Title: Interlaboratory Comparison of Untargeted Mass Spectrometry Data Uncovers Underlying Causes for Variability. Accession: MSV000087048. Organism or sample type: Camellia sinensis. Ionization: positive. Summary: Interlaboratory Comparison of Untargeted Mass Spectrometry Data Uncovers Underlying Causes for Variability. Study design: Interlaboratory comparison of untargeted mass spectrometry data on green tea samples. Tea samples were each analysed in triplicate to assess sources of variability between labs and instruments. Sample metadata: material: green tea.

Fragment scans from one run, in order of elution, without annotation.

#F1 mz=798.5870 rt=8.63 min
- big peaks: 184.0736, 780.5523, 781.5565
- mid-size peaks: 782.5607
- small peaks: 185.0774, 783.5658

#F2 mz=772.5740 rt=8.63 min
- big peaks: 184.0730, 609.4495, 610.4547
- mid-size peaks: 754.5368, 756.5499
- small peaks: 185.0784, 595.4670, 611.4601, 755.5493, 757.5657

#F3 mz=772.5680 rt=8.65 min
- big peaks: 184.0741, 609.4503, 610.4543
- mid-size peaks: 611.4551, 754.5343, 756.5526
- small peaks: 185.0769, 591.4360, 595.4700, 612.4637, 755.5367, 757.5609

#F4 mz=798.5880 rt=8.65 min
- big peaks: 184.0740, 780.5532, 781.5571
- mid-size peaks: 782.5629
- small peaks: 185.0762, 783.5638

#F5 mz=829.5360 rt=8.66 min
- big peaks: 184.0740, 573.4897
- mid-size peaks: 313.2717, 812.5420, 814.5550

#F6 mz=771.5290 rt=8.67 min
- big peaks: 184.0737, 609.4500, 610.4545
- mid-size peaks: 611.4576, 754.5341, 756.5470
- small peaks: 185.0767, 591.4406, 753.4925, 755.5416

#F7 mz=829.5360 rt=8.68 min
- big peaks: 184.0738, 573.4840
- mid-size peaks: 535.2910, 812.5220, 812.5564, 813.5460
- small peaks: 313.2686

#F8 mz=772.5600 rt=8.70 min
- big peaks: 184.0739, 609.4523, 610.4557, 754.5351
- mid-size peaks: 611.4600, 755.5400, 756.5502
- small peaks: 185.0773, 591.4390, 592.4415, 757.5557

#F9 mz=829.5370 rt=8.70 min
- big peaks: 184.0740, 573.4888
- mid-size peaks: 794.5302, 812.5527, 813.5452, 814.5566
- small peaks: 535.2927

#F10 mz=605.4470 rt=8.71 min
- big peaks: 379.2780, 517.4008, 591.4437
- mid-size peaks: 275.2001, 313.2744, 535.4116, 587.4658

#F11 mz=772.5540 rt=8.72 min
- big peaks: 184.0739, 609.4519, 610.4542, 754.5372, 772.5488
- mid-size peaks: 611.4588, 755.5400, 756.5505
- small peaks: 185.0781, 517.4054, 591.4430, 592.4449, 612.4670, 753.4981, 757.5539

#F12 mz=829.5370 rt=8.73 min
- big peaks: 184.0741, 425.2144, 426.2188, 812.5427
- mid-size peaks: 427.2204, 535.2927, 573.4854, 794.5442, 813.5437, 814.5636
